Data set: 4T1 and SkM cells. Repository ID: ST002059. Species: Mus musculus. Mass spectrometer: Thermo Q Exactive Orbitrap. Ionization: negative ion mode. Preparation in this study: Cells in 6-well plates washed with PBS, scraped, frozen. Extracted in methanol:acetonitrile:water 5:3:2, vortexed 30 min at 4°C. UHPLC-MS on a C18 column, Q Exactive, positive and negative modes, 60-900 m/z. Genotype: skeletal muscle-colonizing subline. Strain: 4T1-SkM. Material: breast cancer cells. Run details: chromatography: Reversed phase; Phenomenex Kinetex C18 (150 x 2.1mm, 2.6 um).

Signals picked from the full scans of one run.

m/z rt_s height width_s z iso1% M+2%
752.904 43 8.6e4 2 - - -
564.916 43 8.4e4 2 - - -
428.941 43 8.4e4 2 - - -
540.872 43 7.4e4 4 - - -
496.928 43 7.2e4 2 - - -
608.859 43 7.1e4 4 - - -
632.903 43 6.6e4 2 - - -
698.932 43 6.2e4 2 - - -
676.846 43 5.6e4 3 - - -
99.005 43 4.9e4 3 - - -
576.973 43 4.7e4 1 - - -
148.051 43 4.6e4 10 - - -
820.891 43 4.6e4 2 - - -
864.834 43 4.5e4 2 - - -
730.858 43 4.3e4 2 - - -
733.874 43 4.3e4 1 - - -
692.873 43 4.1e4 1 - - -
654.866 43 4.0e4 1 - - -
178.957 43 3.9e4 4 - - -
699.881 43 3.8e4 1 - - -
260.961 43 3.7e4 2 - - -
700.889 43 3.7e4 2 - - -
631.892 43 3.6e4 2 - - -
653.865 43 3.6e4 2 - - -
542.869 43 3.6e4 2 - - -
157.122 43 3.5e4 4 - - -
666.860 43 3.4e4 3 - - -
624.885 43 3.3e4 2 - - -
356.941 43 3.0e4 3 - - -
129.029 43 3.0e4 62 - - -
290.935 43 2.9e4 4 - - -
766.834 43 2.1e4 2 - - -
686.875 44 1.0e5 2 - - -
648.853 44 9.3e4 3 - - -
382.920 44 8.3e4 3 - - -
806.877 44 7.4e4 2 - - -
526.876 44 7.2e4 4 - - -
792.862 44 6.4e4 2 - - -
796.848 44 6.2e4 2 - - -
754.863 44 6.2e4 2 - - -
716.840 44 6.1e4 3 - - -
450.907 44 4.8e4 2 - - -
874.864 44 4.7e4 1 - - -
540.892 44 4.7e4 3 - - -
684.834 44 4.4e4 3 - - -
665.888 44 4.3e4 2 - - -
752.821 44 4.3e4 2 - - -
651.871 44 4.2e4 2 - - -
100.984 44 4.0e4 5 - - -
586.881 44 3.9e4 2 - - -
784.830 44 3.5e4 2 - - -
744.833 44 3.4e4 2 - - -
619.870 44 3.3e4 2 - - -
685.865 44 3.3e4 1 - - -
518.895 44 3.2e4 2 - - -
820.810 44 2.9e4 2 - - -
694.865 44 2.8e4 2 - - -
464.923 44 2.8e4 2 - - -
860.849 44 2.6e4 1 - - -
143.107 44 2.2e4 4 - - -
782.833 44 6.0e4 2 - - -
740.847 44 5.9e4 2 - - -
850.819 44 3.1e4 1 - - -
287.971 44 1.8e4 2 - - -
672.859 44 1.0e5 2 - - -
304.904 44 9.2e4 5 - - -
254.906 44 9.1e4 6 - - -
662.829 44 8.3e4 3 - - -
155.990 44 7.9e4 6 - - -
704.816 44 7.4e4 4 - - -
460.865 44 6.7e4 4 - - -
196.946 44 6.4e4 4 - - -
224.963 44 6.4e4 5 - - -
730.818 44 6.2e4 2 - - -
91.028 44 6.1e4 7 - - -
392.878 44 6.1e4 5 - - -
528.853 44 5.7e4 3 - - -
516.847 44 5.5e4 5 - - -
596.840 44 5.2e4 3 - - -
151.995 44 5.1e4 5 - - -
772.803 44 4.5e4 2 - - -
652.801 44 3.8e4 3 - - -
474.862 44 3.7e4 2 - - -
406.876 44 3.1e4 3 - - -
440.878 44 2.7e4 3 - - -
594.864 44 2.7e4 2 - - -
291.966 44 2.4e4 2 - - -
324.890 45 6.4e4 5 - - -
302.534 45 6.0e4 3 - - -
338.888 45 4.9e4 4 - - -
584.815 45 4.9e4 4 - - -
518.824 45 4.4e4 2 - - -
586.811 45 4.0e4 4 - - -
270.901 45 4.0e4 5 - - -
372.891 45 3.5e4 4 - - -
142.995 45 3.1e4 5 - - -
256.903 45 3.1e4 5 - - -
450.836 45 3.0e4 5 - - -
654.799 45 2.8e4 2 - - -
348.896 45 2.7e4 2 - - -
